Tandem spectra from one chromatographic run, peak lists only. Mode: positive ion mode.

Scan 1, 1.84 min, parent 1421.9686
strong (>30%): 1200.6534 1282.4910 1386.6720
medium (5-30%): 1217.7659 1319.0950 1362.4114

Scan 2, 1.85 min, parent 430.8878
strong (>30%): 318.9531 320.9236
medium (5-30%): 208.8824 279.2145 325.2953 341.0147 342.0608 343.0907 350.1585 360.3024 361.2129 370.9256 371.9435 386.8416 403.8376 412.3443 413.2397 413.9581
weak (<5%): 206.9269 291.2161 314.2603 321.9618 329.3920 346.8798 352.1074 368.0531 394.2525 405.9279

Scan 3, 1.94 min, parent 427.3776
strong (>30%): 269.2292 287.2546
medium (5-30%): 110.9930 128.9538 185.0330 203.2039 315.2641 328.6835 385.1028 409.1009
weak (<5%): 141.0673 142.9937 251.1696 281.7112 297.1589 306.9309 307.8848 326.9910 337.1980 343.0069 345.0384 350.7995 367.2459 369.0478 383.0145 391.4634 400.7917 409.8769

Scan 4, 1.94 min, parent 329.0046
strong (>30%): 250.9967 252.9662
medium (5-30%): 174.9870 177.0163 209.1363 269.1171 311.0781
weak (<5%): 88.0841 90.9936 98.9697 112.9379 136.0041 136.9501 151.0104 185.0366 187.1032 188.1447 196.9429 207.1070 234.0482 237.2079 244.1248 268.2052 270.0442 285.0227 286.0996 286.9952 288.0482

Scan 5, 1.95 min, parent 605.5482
strong (>30%): 167.0843 247.2750 265.2473 266.2161 267.2590 321.2691 422.4749 439.1943 524.5242 530.9874 545.2326 547.5147 556.3527 560.9933 562.0353 562.7409 575.9769 579.8155 587.9965
medium (5-30%): 242.2982 341.9500 438.0156 465.4235 474.2848 499.1123 520.8926 557.9973 589.3273

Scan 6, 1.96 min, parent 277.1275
strong (>30%): 203.0565 259.1463 260.0758
medium (5-30%): 83.1139 119.0658 137.0415 141.0198 151.1263 157.1449 159.0733 179.0685 193.2046 202.1364 205.0765 216.8365 217.9879 232.9878 235.1099 235.8003 249.2247
weak (<5%): 107.1234 109.0377 113.0694 129.1223 161.1436 162.9655 199.1162 219.2455

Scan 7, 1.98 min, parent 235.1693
strong (>30%): 217.0463
medium (5-30%): 91.0282 99.0972 121.0133 123.0780 135.8196 138.8849 149.1665 161.0410 165.0850 175.0542 177.1023 189.1676 191.0372 193.8996 206.0182 207.2308 217.9333
weak (<5%): 83.0833 95.1260 101.0897 106.0928 107.0889 128.8623 134.9876 140.9834 146.9828 188.0024

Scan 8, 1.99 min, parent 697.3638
strong (>30%): 323.3887 652.6680 679.0782 680.3053
medium (5-30%): 179.1450 299.1613 305.1481 324.1182 342.1025 369.1399 389.3577 391.2205 496.0200 554.6330 563.2358 565.4184 569.2957 579.4175 586.9548 615.1998 619.4755 621.7902 635.8451 636.9602 654.3839 661.8270 668.3333 675.9272

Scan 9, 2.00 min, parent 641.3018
strong (>30%): 267.2407 579.0575 597.9333 622.8539 623.7132 624.4554
medium (5-30%): 340.2342 409.8773 427.1129 456.3603 525.7352 528.9073 555.0419 555.7697 558.8627 559.8500 580.9847 581.7359 583.2113 591.8665 593.9605 596.8072 598.8759 631.7956
weak (<5%): 523.3474 602.2155

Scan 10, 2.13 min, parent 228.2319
strong (>30%): 102.0883 154.1655 193.1347 210.1127
medium (5-30%): 88.0644 128.0558 146.8480 151.1495 155.9164 164.9477 166.1611 168.0363 169.0169 184.9615 192.0807 195.1039 198.9987 200.1165 201.9170

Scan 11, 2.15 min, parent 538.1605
strong (>30%): 521.0739
medium (5-30%): 281.0720 281.9594 283.0623 452.5457 502.2389 504.1918 505.0922 519.7147
weak (<5%): 183.0878 194.9962 213.1332 230.0506 247.1265 254.1726 299.1266 412.4031 427.5013 437.9839 440.8278 478.7484 479.8145 493.7570 497.0464 510.1431 511.9018 512.7225 529.2234

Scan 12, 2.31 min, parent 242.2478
strong (>30%): 135.0044 183.0924 184.0886 198.1282 198.7791 206.2596 207.1827
medium (5-30%): 87.9981 95.0529 107.1107 124.0774 128.1197 158.0936 167.0893 169.1218 200.9332 201.8836 212.2561 219.0170

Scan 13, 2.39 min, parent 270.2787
strong (>30%): 252.2224 253.2301
medium (5-30%): 88.0315 97.0664 114.0263 122.0540 196.1602 207.1489 229.1122 234.2798 235.2182
weak (<5%): 71.0863 98.0901 123.0173 138.0515 157.0065 172.0661 184.9445 208.0360 210.9781 212.1722 214.2434 216.1723 224.0562 226.1245 228.1162 237.2293 238.9873

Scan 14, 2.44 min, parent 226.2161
strong (>30%): 191.2360 208.1084 209.2192
medium (5-30%): 114.1407 210.0783
weak (<5%): 111.1262 123.1581 125.1111 130.1360 134.9348 141.1440 142.0742 148.1394 149.1815 155.1621 163.1359 165.9915 170.0649 173.9770 180.1252 184.1452 188.1551

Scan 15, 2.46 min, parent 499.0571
strong (>30%): 365.9770 438.9023 481.1250
medium (5-30%): 254.2207 280.8446 312.3430 340.0189 357.2350 359.2708 366.9563 378.9834 384.0289 399.9435 419.0981 423.3391 429.9278 442.3251 451.8771 454.8264 458.4932 472.1110 472.8145 473.9107 480.5167 481.9288 482.7565 483.6608 489.9767

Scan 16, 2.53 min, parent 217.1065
strong (>30%): 154.9617 172.9835 175.9264 199.1023
medium (5-30%): 132.9579 157.0872 175.1370 200.0369
weak (<5%): 57.0382 83.1096 119.0039 120.0418 124.9271 129.0006 144.0739 156.0215 158.0129 161.1248 172.1328 176.8089

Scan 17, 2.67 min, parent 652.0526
strong (>30%): 448.9974
medium (5-30%): 339.7034 369.0538 553.9366 571.8062 633.9661 634.6627 635.5222 637.2766 640.9755
weak (<5%): 204.9168 256.2764 437.1431 445.1944 453.4888 463.9267 467.4637 478.0083 498.3364 521.2775 536.2727 540.1962 546.9291 591.1847 597.9419 608.1793 630.4902 631.9297

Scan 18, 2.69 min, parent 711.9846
strong (>30%): 565.1213 583.2784 605.8997 614.1136 676.1357 693.5700 694.8387 700.0718
medium (5-30%): 322.0902 492.9065 496.2627 540.0560 560.3176 577.0486 580.5195 585.6411 592.1977 615.1966 633.7130 648.3484 653.9196 658.2755 659.5123 668.2725 683.1031 685.9521 695.5333 701.5037

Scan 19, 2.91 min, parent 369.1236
strong (>30%): 160.0426 162.0384 337.1026
medium (5-30%): 116.0704 161.0462 176.0703 208.0968 217.0640 218.0675 219.0589 222.0377 234.0578 236.0527 336.1090
weak (<5%): 91.0540 114.0371 116.0326 136.0616 202.0329 203.0817 209.1002 210.1021 220.0424 221.0455 233.0669 235.0614 319.0914 335.1046

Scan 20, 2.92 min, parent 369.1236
strong (>30%): 159.9529 161.9384
medium (5-30%): 160.9723 207.9748 233.9858 337.0711 351.1545
weak (<5%): 90.1067 113.9965 116.0082 175.9871 209.0896 210.0198 232.9844 336.1482

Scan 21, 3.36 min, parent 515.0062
strong (>30%): 309.1187 383.2902 433.0134 441.2615 455.2676
medium (5-30%): 181.1832 195.0152 237.0976 251.1108 253.2217 255.1829 267.1285 268.9751 295.0796 311.2207 323.3321 325.1364 329.2448 367.2805 371.2395 427.2958 443.2444 457.1155 483.2824 486.1566 492.5648 497.3170 498.3112

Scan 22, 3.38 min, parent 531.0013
strong (>30%): 443.3338 473.0291 487.2425 512.8238 513.5009
medium (5-30%): 133.0349 171.0953 210.9388 265.0217 267.1908 283.0865 293.1417 307.1439 309.2130 325.2679 329.0474 351.1293 369.2529 385.1967 391.9792 397.9857 399.3375 416.1729 425.1624 428.4948 451.3669 457.3058 499.7034

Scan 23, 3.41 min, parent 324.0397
strong (>30%): 142.8784 265.2036 305.2519 306.1602 307.2828
medium (5-30%): 81.0066 87.0250 128.9498 131.0036 159.9835 191.1941 206.9602 218.1604 226.2234 237.1220 243.0090 247.0066 248.1233 251.8838 261.2054 264.1569 267.1992 280.1384 281.1934 282.2525 287.3567 289.1996 291.9816

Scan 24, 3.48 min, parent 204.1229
strong (>30%): 85.0187 144.9902
medium (5-30%): 60.0742 144.0484 186.1666 187.1402
weak (<5%): 58.0279 80.9949 101.0830 115.0938 116.0128 132.0624 162.0951 163.0659 169.0900 172.1226 178.0883 193.1141

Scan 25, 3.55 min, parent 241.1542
strong (>30%): 223.1333
medium (5-30%): 83.0802 123.0829 127.1333 133.1012 134.0701 135.1033 141.1848 179.2010 185.1367 195.1395 196.2269 205.2310 209.1272 213.0964 224.1895 225.0598
weak (<5%): 81.0961 84.9828 89.0382 97.0503 109.1123 132.0517 137.1292 140.1544 148.9826 187.2121 227.1472

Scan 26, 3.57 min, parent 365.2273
strong (>30%): 347.1097
medium (5-30%): 115.0845 147.1240 199.1310 207.0078 214.2712 224.9550 226.2326 240.2319 253.0854 255.1004 281.1657 301.0005 302.2112 329.1870 332.0291 333.1386 348.1173 356.8566
weak (<5%): 95.1109 134.9911 165.0582 184.9998 194.9916 205.1743 213.1368 238.1841 269.2452

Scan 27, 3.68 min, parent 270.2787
strong (>30%): 252.2322 253.2890
medium (5-30%): 116.1362 125.1115 136.1464 206.1701 225.2311 226.0696 239.2005 254.1978
weak (<5%): 114.0946 130.1212 139.0532 140.1425 155.0512 185.1117 193.0931 207.1746 208.0532 214.1171 238.0328 243.2655

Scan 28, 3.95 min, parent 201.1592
strong (>30%): 74.0103 138.0771 156.1118 168.1285
medium (5-30%): 102.0874 112.0843 123.0605 145.0927 159.8360 171.0863 173.0980 183.1080 184.1754
weak (<5%): 99.1034 100.1222 111.0122 153.1218 155.0798

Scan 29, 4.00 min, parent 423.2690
strong (>30%): 347.3181 363.3983 405.3290 414.8377
medium (5-30%): 117.0901 206.9649 211.2445 214.1832 253.0632 254.2054 277.2486 295.2907 313.0974 317.8945 329.2284 335.1635 338.3578 342.0679 349.3432 360.2475 361.2003 365.1668 377.2309 379.2179 380.2987 387.1933 396.1235 406.2045

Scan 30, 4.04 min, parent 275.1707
strong (>30%): 59.0064 258.1904
medium (5-30%): 215.0699 219.1256 233.1404 240.1319 243.0827 257.1728
weak (<5%): 101.0204 132.9627 137.0341 155.1128 164.9780 173.2092 177.0740 179.9270 191.1597 197.0847 199.1424 203.0001 212.2570 213.1986 216.1304 217.1392 217.9886 239.1043 245.3069 247.9332

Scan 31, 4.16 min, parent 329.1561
strong (>30%): 136.9697 182.9685 197.0252 255.0717
medium (5-30%): 122.9601 138.0142 138.9657 181.0238 195.0287 237.0374 239.0852 252.9304 269.0840 311.1794
weak (<5%): 80.0074 95.0459 124.9566 135.9142 165.0502 179.0490 211.0833 223.1332 250.9969 271.1107 283.1508 297.1419 299.1595 312.1580

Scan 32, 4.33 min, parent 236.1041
strong (>30%): 138.0721
medium (5-30%): 159.0843 177.9646 208.1323 217.2276 218.1777 219.1356
weak (<5%): 58.0271 81.0268 125.0384 139.0928 151.1794 154.0751 175.1766 176.1238 178.9770 190.2234 191.1978 193.0699 194.1512 201.0223 204.2029 207.2381

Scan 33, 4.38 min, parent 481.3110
strong (>30%): 369.2612 387.3076 405.2157 423.2516 463.2790 464.4062 472.8479
medium (5-30%): 123.0488 139.0793 155.0193 157.0859 181.0761 190.9774 193.1483 215.0381 291.1756 295.0870 335.2294 341.3090 349.1998 353.2881 363.3083 404.0050 408.3709 418.2173 421.0259 454.7373 473.4519

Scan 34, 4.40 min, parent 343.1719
strong (>30%): 255.0666 269.0883
medium (5-30%): 122.9816 137.0149 181.0341 182.9822 195.0234 197.1133 211.0684 325.2478
weak (<5%): 138.0111 179.0492 208.9982 213.1119 225.2311 237.0220 240.2282 243.2042 251.0704 253.1298 271.1197 283.1909 285.1755 295.1399 297.3337 311.1524 313.2089 326.2339

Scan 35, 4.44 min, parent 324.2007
strong (>30%): 140.1444 157.8083 193.0833 194.0837 267.1203 271.9587 277.1912 303.8298

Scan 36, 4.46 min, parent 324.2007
strong (>30%): 193.0584 265.1485 306.2424 307.2695
medium (5-30%): 123.1248 151.1389 154.0336 179.2086 181.0218 183.1121 194.0820 195.1811 207.1568 237.0633 239.1424 247.2111 248.1414 250.2007 251.2633 264.0697 266.1772 267.1292 277.1346 278.1632 282.3419 289.1145 305.1682 309.2105

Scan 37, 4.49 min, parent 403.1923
strong (>30%): 123.0416 137.0573 181.0834 195.0991 197.0783 211.0939 255.1202 329.1573 403.1971
medium (5-30%): 138.0650 139.0730 151.0724 179.0676 179.1039 183.0627 197.1143 211.1303 237.1092 253.1417 255.1572 269.1357 271.1151 271.1522 311.1829 313.1623
weak (<5%): 165.0525 371.1809 371.1997

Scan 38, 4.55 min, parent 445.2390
strong (>30%): 181.0645 195.0835 253.1240 313.1664 371.2107 429.2164
medium (5-30%): 122.9502 136.9888 179.1157 183.0609 237.1366 239.1231 255.1150 297.2446 311.2112 385.3175
weak (<5%): 140.0392 197.0664 209.1359 327.2202 341.1817 353.3215 367.2293 387.1814 413.3633 415.3375 427.1673 428.1787

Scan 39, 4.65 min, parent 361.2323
strong (>30%): 123.1426 195.0566 197.1410 211.1925 213.1283 255.1852 269.1747 287.2136 329.3181 343.3333
medium (5-30%): 137.0158 139.0722 153.0988 155.0873 171.1623 209.1849 214.8085 229.1490 245.1529 251.0976 271.2073 276.1402 285.2214 298.7847 311.2587 315.2628 325.3398 344.2375

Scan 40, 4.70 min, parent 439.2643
strong (>30%): 251.0894 281.2051 299.1195 307.1689 351.2779 365.1927 379.2146 381.2417 382.2336 383.2763 393.3431 421.2905
medium (5-30%): 140.1432 193.0856 195.0270 209.1627 249.0572 253.9433 273.3106 279.1703 286.2106 291.1838 325.2206 337.2904 363.2043 377.2395 403.4237 420.6708

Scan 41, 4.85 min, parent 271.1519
strong (>30%): 123.0596 139.0981 197.1840 239.1330 253.2281
medium (5-30%): 74.1019 96.9784 115.1087 121.1177 125.0446 131.1423 137.0573 155.1505 163.1388 165.1019 170.0619 183.1195 187.1051 196.0794 197.7941 207.1867 211.1719 213.1517 214.1682 225.2151 235.1943 243.2551 254.2642

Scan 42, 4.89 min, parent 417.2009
strong (>30%): 329.1055
medium (5-30%): 122.9434 181.0296 183.0593 195.0280 197.1653 209.0344 211.0854 213.0752 225.0508 227.1412 237.0518 253.2178 255.1224 269.1988 271.1140 285.1864 323.2261 343.2193 359.2702 369.2472 382.2874 385.2625 399.2911 400.2902
weak (<5%): 175.0825 311.2326 356.9628

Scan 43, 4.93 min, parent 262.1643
strong (>30%): 149.0601 150.0630 234.1587
medium (5-30%): 104.9928 258.7672

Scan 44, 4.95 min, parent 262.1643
strong (>30%): 227.2286 244.2133 245.2373
medium (5-30%): 95.0996 97.0665 99.0922 113.0415 115.1142 123.1019 132.9194 137.0954 137.8394 141.1288 149.1228 150.1002 175.1642 185.1671 200.1198 204.1049 205.1360 216.0888 217.1928 218.0519 220.1670 231.2285 234.2620 235.2239
weak (<5%): 128.9806

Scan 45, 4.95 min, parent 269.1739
strong (>30%): 95.0852 109.1010 123.1167 153.0911 163.1482 165.1638 195.0997 209.1537 269.1708
medium (5-30%): 105.0333 107.0854 121.1011 123.0416 128.9535 135.0804 135.1166 137.0963 139.0754 149.0962 151.1482 167.1066 181.0859 181.1590 187.1482 197.1150 205.1584 233.1536 251.1631

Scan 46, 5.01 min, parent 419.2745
strong (>30%): 100.1119 213.1105 255.1198
medium (5-30%): 123.9160 195.0994 211.0936 271.1516 275.0885 313.1557 327.1751 335.1734 345.1863 408.9396

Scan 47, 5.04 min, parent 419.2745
strong (>30%): 127.1054 195.1035 213.1609 255.2014 271.1443 275.1579 292.2794 345.2889 361.3221 363.3092 387.2685 401.2538 402.2736
medium (5-30%): 100.1308 139.1333 181.1049 197.1013 211.1161 237.0994 279.2040 293.1779 309.1015 313.2339 320.2659 327.3044 359.3486 374.3103 385.3328

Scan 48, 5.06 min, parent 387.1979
strong (>30%): 197.0551 255.1471 313.2045 327.2438
medium (5-30%): 123.0377 136.9959 181.0971 183.0998 195.1467 269.2513 271.1410 309.2895 329.2459 369.3149
weak (<5%): 138.0136 139.0173 179.2090 211.2270 239.1419 251.2037 253.2384 255.9860 295.2075 297.1400 353.3159 355.2686 357.2180 370.2973

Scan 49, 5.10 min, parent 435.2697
strong (>30%): 322.9731 351.2393 389.3462 390.4587 417.4100 418.3015
medium (5-30%): 99.0342 200.0259 263.0814 281.3117 283.2615 289.2591 303.2187 322.1597 324.8421 329.1614 333.4099 335.3194 337.1577 361.1802 372.1168 375.2698 379.3323 391.2942 399.4727 401.2664 403.2315 407.3952

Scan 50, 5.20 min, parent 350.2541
strong (>30%): 292.2793 332.2238
medium (5-30%): 99.0938 123.0919 163.1920 186.0950 193.0542 220.2282 230.2288 234.1960 249.1974 266.1662 287.2164 293.1157 294.0764 304.3698 305.2252 307.2394 315.0016 318.2604 333.3471
weak (<5%): 113.0002 167.0411 250.1159 272.2145 297.2868 306.2307 335.0664

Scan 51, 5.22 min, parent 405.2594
strong (>30%): 304.1552 360.2403 387.2236
medium (5-30%): 247.1671 253.2793 254.1816 273.1825 313.1430 322.1891 345.2840 347.1602 359.2771 361.0958 388.2664 396.7485 405.2617
weak (<5%): 264.8878 271.1903 285.0822 292.3476 305.0265 317.2184 320.1360 329.1900 331.3401 342.2040 343.2675 369.3284

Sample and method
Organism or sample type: Homo sapiens
Mass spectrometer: LTQ Orbitrap Velos
Study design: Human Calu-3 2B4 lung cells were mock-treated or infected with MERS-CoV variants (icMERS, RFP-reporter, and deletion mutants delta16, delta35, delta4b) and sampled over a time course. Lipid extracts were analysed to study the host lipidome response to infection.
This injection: time: 0 hours; method: lipidomics, positive mode; material: Calu-3 2B4 cells; treatment: MERS-CoV expressing RFP infection
Dataset: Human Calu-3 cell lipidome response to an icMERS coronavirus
